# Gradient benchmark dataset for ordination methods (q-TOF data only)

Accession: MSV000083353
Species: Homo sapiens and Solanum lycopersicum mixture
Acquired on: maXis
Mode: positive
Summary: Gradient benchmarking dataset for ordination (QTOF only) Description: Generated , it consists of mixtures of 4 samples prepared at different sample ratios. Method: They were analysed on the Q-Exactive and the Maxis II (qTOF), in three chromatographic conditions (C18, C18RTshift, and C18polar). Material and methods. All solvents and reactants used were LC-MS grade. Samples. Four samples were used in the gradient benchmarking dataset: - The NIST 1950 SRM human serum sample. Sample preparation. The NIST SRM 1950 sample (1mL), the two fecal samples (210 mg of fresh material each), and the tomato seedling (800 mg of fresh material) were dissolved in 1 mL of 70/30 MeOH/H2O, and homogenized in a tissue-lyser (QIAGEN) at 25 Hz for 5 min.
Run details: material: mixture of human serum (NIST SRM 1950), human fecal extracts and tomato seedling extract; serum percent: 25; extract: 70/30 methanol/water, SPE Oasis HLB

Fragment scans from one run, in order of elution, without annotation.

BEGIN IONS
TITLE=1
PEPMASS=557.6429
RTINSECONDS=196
89.061 34
133.086 141
144.077 101
160.044 27
166.091 62
177.112 125
188.103 63
210.117 33
221.139 55
232.130 24
251.083 25
277.097 28
555.303 242
555.638 248
555.971 159
557.643 999
END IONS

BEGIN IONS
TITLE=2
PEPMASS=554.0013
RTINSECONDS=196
89.060 237
102.069 106
133.085 999
144.078 336
152.059 92
160.046 84
166.091 185
174.073 102
177.112 573
178.115 95
188.103 218
210.119 91
221.138 160
233.068 78
251.080 109
277.096 118
283.173 99
349.182 75
375.196 73
437.236 75
525.288 80
END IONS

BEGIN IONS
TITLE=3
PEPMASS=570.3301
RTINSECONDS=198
89.060 254
133.086 999
144.078 637
166.091 617
174.074 138
177.112 896
188.104 473
196.087 162
210.116 203
221.138 293
232.131 143
END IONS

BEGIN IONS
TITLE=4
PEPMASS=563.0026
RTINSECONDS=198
89.061 292
102.067 95
124.081 72
131.068 57
133.086 999
144.077 246
152.062 60
166.090 164
174.073 81
175.094 59
177.112 785
178.116 64
188.103 150
196.085 71
199.096 63
210.116 102
221.140 262
265.169 59
283.175 110
331.177 69
349.182 59
393.208 79
419.224 72
437.237 68
479.246 73
481.259 103
523.270 56
525.285 92
END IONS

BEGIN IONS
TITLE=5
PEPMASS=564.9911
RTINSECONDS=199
87.046 53
89.060 221
102.068 114
113.060 45
124.080 69
131.071 57
133.086 999
134.090 57
144.076 192
146.095 62
152.056 55
166.090 100
174.073 64
175.097 59
177.112 716
178.117 54
188.101 143
210.119 46
221.138 297
251.081 52
283.173 100
287.147 51
331.171 70
349.180 52
375.196 47
391.190 46
393.208 74
419.221 52
437.235 67
479.243 51
481.263 63
525.289 59
END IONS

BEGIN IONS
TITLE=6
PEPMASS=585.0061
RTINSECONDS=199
89.059 235
133.085 999
144.077 811
166.090 620
177.113 806
188.103 360
210.117 264
221.138 389
251.081 118
569.312 135
END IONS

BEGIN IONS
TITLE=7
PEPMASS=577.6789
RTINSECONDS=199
89.060 240
102.067 124
133.085 999
134.088 69
144.077 392
152.059 88
166.089 251
174.072 92
175.096 80
177.112 770
178.115 87
188.103 231
196.086 88
199.094 85
210.117 127
221.138 323
232.129 104
265.166 67
283.174 120
287.147 82
349.182 74
375.199 75
393.209 82
435.222 70
437.234 125
481.261 89
525.289 112
569.315 114
END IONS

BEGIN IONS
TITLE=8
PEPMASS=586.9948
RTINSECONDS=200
89.060 38
133.086 137
144.077 99
166.090 73
177.112 121
188.103 61
210.118 25
221.138 41
232.129 29
584.654 171
584.986 192
585.322 120
586.993 999
END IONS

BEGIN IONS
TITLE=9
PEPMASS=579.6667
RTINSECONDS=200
89.060 291
124.081 68
133.086 999
134.090 86
144.078 442
146.095 93
166.091 295
174.073 93
177.112 859
178.115 92
188.104 264
196.087 87
199.095 67
210.118 86
221.138 262
232.131 80
283.177 112
287.146 85
331.175 83
349.179 92
375.199 73
393.210 99
437.234 91
481.263 109
525.289 109
569.318 114
END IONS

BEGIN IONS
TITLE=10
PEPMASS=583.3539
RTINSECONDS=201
89.060 281
102.068 75
124.080 105
133.086 999
134.090 129
144.077 494
147.039 85
160.047 98
166.090 286
174.073 84
177.112 817
182.060 76
188.102 324
199.094 93
210.116 120
221.136 301
251.081 83
283.177 129
331.173 112
525.286 78
569.309 88
END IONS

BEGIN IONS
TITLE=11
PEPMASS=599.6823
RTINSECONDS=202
89.060 271
133.086 999
144.077 574
166.090 502
177.112 808
188.104 360
210.114 226
221.135 311
232.130 112
254.140 110
569.311 137
END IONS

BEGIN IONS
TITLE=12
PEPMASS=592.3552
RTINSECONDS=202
89.060 233
102.070 69
124.078 58
133.086 999
134.092 66
144.075 299
152.056 83
166.089 270
174.073 81
175.094 101
177.111 737
178.118 74
188.103 243
210.118 61
221.138 276
232.127 70
243.119 79
283.174 143
309.188 91
349.184 78
375.197 80
393.211 74
419.222 64
437.235 94
481.261 86
507.282 60
525.290 91
569.308 72
END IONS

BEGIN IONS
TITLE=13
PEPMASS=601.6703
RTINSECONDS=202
89.060 70
133.086 384
144.078 218
147.038 49
166.090 158
177.112 256
182.061 38
188.104 122
199.095 36
210.117 82
221.138 107
232.129 52
283.175 55
569.311 51
599.326 203
599.663 238
599.998 154
601.668 999
END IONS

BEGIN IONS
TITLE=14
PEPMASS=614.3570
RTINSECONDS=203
89.061 173
133.086 999
144.078 736
166.091 384
177.113 724
188.104 449
210.117 270
221.138 303
232.130 127
END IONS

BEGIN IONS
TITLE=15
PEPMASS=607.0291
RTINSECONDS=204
89.060 257
102.068 77
124.083 71
133.086 999
144.078 243
146.093 78
166.092 295
174.075 108
177.112 899
178.115 89
188.104 254
196.087 70
199.096 85
210.119 129
221.138 342
232.133 78
265.166 89
283.176 147
287.146 70
309.192 71
331.174 84
349.184 75
375.200 80
393.209 91
419.230 80
435.222 70
437.237 90
481.263 77
525.288 140
569.316 94
595.329 78
END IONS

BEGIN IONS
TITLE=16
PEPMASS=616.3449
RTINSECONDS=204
89.061 45
133.085 171
144.077 159
166.090 102
177.112 129
188.103 67
210.118 40
221.139 61
232.133 28
283.174 25
614.003 174
614.339 196
614.675 109
616.345 999
END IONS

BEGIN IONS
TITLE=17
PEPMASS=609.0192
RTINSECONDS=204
89.060 319
102.068 68
117.091 66
133.086 999
134.090 65
144.077 278
166.091 220
174.076 77
175.098 61
177.113 809
178.114 77
188.105 227
199.095 92
210.117 121
221.139 220
232.129 79
243.118 58
265.166 78
283.176 129
287.143 77
309.188 67
375.197 70
437.242 82
481.265 79
523.272 61
525.284 94
551.304 57
569.313 96
END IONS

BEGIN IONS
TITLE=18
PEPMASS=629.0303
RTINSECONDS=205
89.060 207
133.086 995
134.090 144
144.078 808
166.090 577
177.113 999
188.103 585
199.098 154
210.116 449
221.140 434
232.132 196
283.176 291
523.272 133
END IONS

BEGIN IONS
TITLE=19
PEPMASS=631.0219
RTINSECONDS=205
89.060 46
133.086 158
144.077 116
166.090 105
177.112 137
188.104 94
210.118 55
221.138 63
232.130 37
283.175 24
613.343 30
628.678 126
629.014 205
629.349 116
631.018 999
END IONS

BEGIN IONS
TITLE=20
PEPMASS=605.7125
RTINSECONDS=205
87.046 37
89.059 300
102.069 84
111.073 48
115.073 39
117.093 73
124.066 43
131.073 77
132.071 32
133.086 999
134.087 45
135.101 35
144.078 45
146.096 85
157.087 33
166.089 41
175.099 57
177.113 356
180.098 60
221.142 126
239.147 67
243.120 38
283.177 62
287.145 34
303.156 37
358.183 35
375.199 38
393.207 32
419.231 36
437.239 39
482.138 34
482.260 53
523.283 54
569.320 37
595.339 36
603.402 38
END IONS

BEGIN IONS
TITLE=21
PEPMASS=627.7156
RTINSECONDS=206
89.060 226
133.086 999
134.090 84
144.078 616
160.045 86
166.091 346
177.112 801
188.104 330
210.117 118
221.140 259
232.130 116
277.099 85
283.174 137
481.260 82
613.344 108
624.034 190
625.039 224
END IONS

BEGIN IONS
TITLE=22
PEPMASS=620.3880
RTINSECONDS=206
133.087 77
177.113 50
269.938 47
287.947 44
289.945 60
290.928 42
291.941 36
329.959 42
331.955 103
333.950 40
351.962 80
352.945 30
353.957 42
373.966 35
393.970 210
413.978 131
415.973 124
455.989 198
457.982 49
475.995 214
477.990 348
478.990 40
540.007 999
541.011 107
558.018 344
END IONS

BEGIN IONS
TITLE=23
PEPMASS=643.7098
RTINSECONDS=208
89.061 206
133.086 999
144.077 390
166.090 244
175.095 114
177.111 810
178.112 135
188.104 478
199.093 173
210.115 290
221.143 291
232.129 182
243.121 162
254.140 107
283.173 192
419.228 105
437.235 100
569.319 124
602.023 459
END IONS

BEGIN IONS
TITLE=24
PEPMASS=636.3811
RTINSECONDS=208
80.056 56
89.061 300
117.090 126
131.070 85
133.086 999
134.088 114
144.075 97
146.093 67
159.095 74
166.090 121
174.072 73
177.112 796
188.107 69
197.119 54
201.116 45
221.137 188
239.151 92
243.122 64
262.140 45
265.164 90
283.178 212
284.182 55
287.148 98
309.190 94
349.171 68
375.203 68
393.207 97
437.231 56
463.250 62
481.246 46
551.317 60
569.305 64
613.343 59
END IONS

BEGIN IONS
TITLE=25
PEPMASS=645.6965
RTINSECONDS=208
89.057 179
124.079 146
133.086 872
144.076 349
155.098 79
166.089 363
177.113 999
188.103 257
210.119 229
221.137 356
232.130 112
251.075 79
283.174 189
331.164 115
349.183 113
375.199 177
437.234 120
481.265 133
613.344 132
643.363 89
643.692 159
644.010 233
645.699 510
END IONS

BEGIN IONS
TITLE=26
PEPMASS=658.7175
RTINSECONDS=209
89.060 195
133.086 999
144.078 148
166.090 273
177.112 782
178.115 122
182.060 113
188.105 497
210.116 300
221.140 379
232.129 238
243.119 168
254.134 118
283.176 251
331.174 235
375.198 145
393.213 168
419.226 126
END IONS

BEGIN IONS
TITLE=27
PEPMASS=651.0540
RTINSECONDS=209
87.045 127
89.062 349
117.093 91
131.060 69
133.086 999
134.089 137
144.082 113
166.087 130
177.113 693
178.115 86
188.106 116
199.091 103
221.138 354
222.143 119
243.121 92
253.197 69
265.171 69
277.095 81
283.176 154
309.188 91
331.174 78
349.190 97
375.210 93
393.208 110
435.211 108
479.236 75
481.268 87
525.283 92
551.302 72
569.323 88
613.335 90
622.027 119
END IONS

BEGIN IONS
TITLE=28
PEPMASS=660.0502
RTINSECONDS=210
89.061 408
102.068 123
131.065 89
133.084 999
134.090 103
144.077 186
146.092 211
159.096 94
166.087 214
175.093 180
177.112 706
188.103 193
207.056 72
210.118 133
221.138 354
222.107 77
239.154 86
243.119 142
265.162 85
283.172 213
309.186 120
331.183 72
349.184 92
365.141 91
393.211 165
435.224 105
437.232 131
481.260 120
525.288 139
569.307 128
602.032 155
655.348 85
657.363 135
END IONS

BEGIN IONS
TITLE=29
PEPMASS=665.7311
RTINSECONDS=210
89.058 149
115.077 103
122.073 74
129.102 95
131.068 79
133.086 897
144.079 273
147.045 97
159.101 132
166.094 180
174.074 87
175.042 93
177.079 72
177.112 999
178.118 100
188.106 186
201.114 76
210.115 203
221.143 266
222.155 71
239.144 101
273.171 72
283.172 192
287.151 76
309.188 116
323.093 70
327.191 81
330.095 78
347.189 76
375.203 78
602.026 115
613.321 73
622.027 356
623.033 78
657.369 115
658.365 116
END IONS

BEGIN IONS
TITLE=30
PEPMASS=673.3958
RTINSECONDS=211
89.061 156
131.071 108
133.085 999
144.079 238
166.093 250
167.100 111
175.095 160
177.112 879
188.105 255
199.096 184
210.117 253
221.136 236
232.125 209
254.139 155
283.175 259
284.168 96
287.143 123
309.185 88
435.209 92
437.209 107
523.269 137
613.341 88
629.306 87
657.385 101
END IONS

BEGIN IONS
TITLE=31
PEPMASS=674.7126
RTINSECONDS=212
89.059 114
107.037 63
130.047 65
133.086 999
134.087 81
147.044 67
166.092 137
175.072 94
177.113 940
178.114 81
199.098 63
210.109 70
221.143 187
222.143 76
232.128 65
243.123 76
265.167 182
276.156 64
283.178 168
337.073 87
354.162 60
355.081 100
373.106 94
375.195 121
388.092 72
435.209 83
437.239 96
438.238 108
481.264 67
483.277 65
513.200 80
520.153 69
525.274 62
569.325 105
613.329 67
656.345 78
END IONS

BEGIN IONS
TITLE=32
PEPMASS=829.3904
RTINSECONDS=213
120.082 32
146.062 103
250.156 999
251.158 190
293.126 39
310.192 104
312.208 53
338.184 123
339.193 35
356.195 120
357.202 33
474.203 53
723.353 60
829.389 156
END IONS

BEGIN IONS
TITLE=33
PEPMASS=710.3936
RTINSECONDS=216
115.082 48
122.071 42
126.089 66
133.083 79
159.077 51
173.071 48
177.114 127
221.145 49
232.130 44
239.154 77
283.183 44
293.130 160
317.139 52
343.173 47
369.099 44
386.195 43
401.117 57
401.272 53
458.207 102
459.217 113
459.287 42
460.226 59
479.149 58
511.273 79
524.274 50
525.295 50
539.127 49
541.259 42
584.279 54
585.306 564
586.313 234
602.008 47
622.023 140
708.272 43
708.379 156
710.389 999
END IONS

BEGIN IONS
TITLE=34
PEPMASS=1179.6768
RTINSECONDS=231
173.132 149
175.147 109
187.149 366
189.164 163
191.146 99
191.179 99
199.147 110
201.164 270
203.180 187
235.132 185
247.168 160
249.149 139
259.171 101
391.300 491
392.305 174
393.315 113
409.310 391
410.314 102
419.295 251
435.289 289
436.297 102
437.306 999
438.308 282
451.291 207
453.301 628
454.307 125
455.316 860
456.321 309
457.329 97
469.294 117
471.312 404
473.326 105
481.295 570
482.297 175
483.312 116
499.305 242
END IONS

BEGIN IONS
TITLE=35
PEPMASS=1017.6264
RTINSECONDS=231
145.101 131
161.135 169
173.136 154
175.147 143
185.134 297
187.148 473
189.166 154
191.149 137
199.148 257
201.165 558
203.180 224
217.157 162
235.135 303
245.148 131
247.168 155
249.149 272
259.170 180
391.302 480
409.309 381
410.307 166
419.292 353
420.300 129
435.292 516
437.307 999
438.310 396
439.320 130
451.287 230
453.301 536
455.315 841
456.321 242
471.310 196
473.329 155
481.297 526
482.301 169
483.310 229
501.324 142
END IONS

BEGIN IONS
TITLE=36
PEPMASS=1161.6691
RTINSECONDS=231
173.133 218
175.152 146
185.130 118
187.149 337
189.163 148
191.181 282
201.163 262
203.179 318
219.142 124
235.132 289
245.155 191
247.171 171
391.301 471
407.297 164
409.311 381
410.312 112
419.292 483
420.298 139
435.288 295
436.294 146
437.308 960
438.306 197
439.312 126
451.284 217
453.302 537
454.303 248
455.313 999
456.314 227
463.278 131
465.295 240
471.310 146
481.296 442
482.300 165
483.308 147
499.305 134
643.347 170
END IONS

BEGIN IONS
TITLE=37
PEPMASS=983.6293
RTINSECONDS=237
173.136 137
175.148 179
178.173 79
185.131 276
187.147 234
189.164 101
191.144 144
191.178 97
199.146 251
201.166 296
202.167 104
203.143 100
203.182 175
217.160 80
235.137 79
245.159 89
247.170 168
363.310 109
387.020 76
391.301 290
393.318 102
409.310 112
419.292 407
420.302 81
421.311 102
422.327 82
437.305 999
438.311 189
439.325 139
440.330 101
455.283 116
455.316 387
456.319 110
465.301 178
483.310 85
937.613 75
END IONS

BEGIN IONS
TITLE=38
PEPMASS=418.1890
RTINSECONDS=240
130.065 324
131.067 42
243.090 46
244.096 999
245.098 138
289.129 498
290.136 54
295.146 30
365.284 32
END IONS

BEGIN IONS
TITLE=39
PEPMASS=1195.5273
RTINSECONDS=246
110.076 52
115.039 43
133.050 63
136.079 48
141.054 66
145.050 117
155.070 77
163.062 53
165.054 41
206.101 40
235.117 43
241.040 39
241.068 64
259.094 47
295.098 215
325.109 60
331.231 93
332.225 47
366.232 39
375.170 47
389.175 39
391.270 51
409.283 47
427.277 61
445.293 999
446.292 288
453.293 42
493.302 42
607.347 203
608.184 41
608.330 115
622.030 73
689.087 42
780.186 41
801.463 40
1016.840 40
END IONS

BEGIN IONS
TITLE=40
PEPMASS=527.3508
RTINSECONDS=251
119.084 425
130.068 550
131.089 429
135.120 536
137.062 454
137.094 536
161.130 700
163.112 463
166.088 454
168.096 526
169.095 483
179.164 434
181.049 396
185.135 588
187.144 531
193.084 613
214.170 492
229.155 526
235.076 492
243.208 603
253.185 420
262.148 449
273.108 415
273.173 545
276.130 444
317.112 400
350.123 415
371.156 405
427.276 748
437.295 560
455.294 917
456.294 429
473.305 999
474.313 627
508.346 463
525.266 425
END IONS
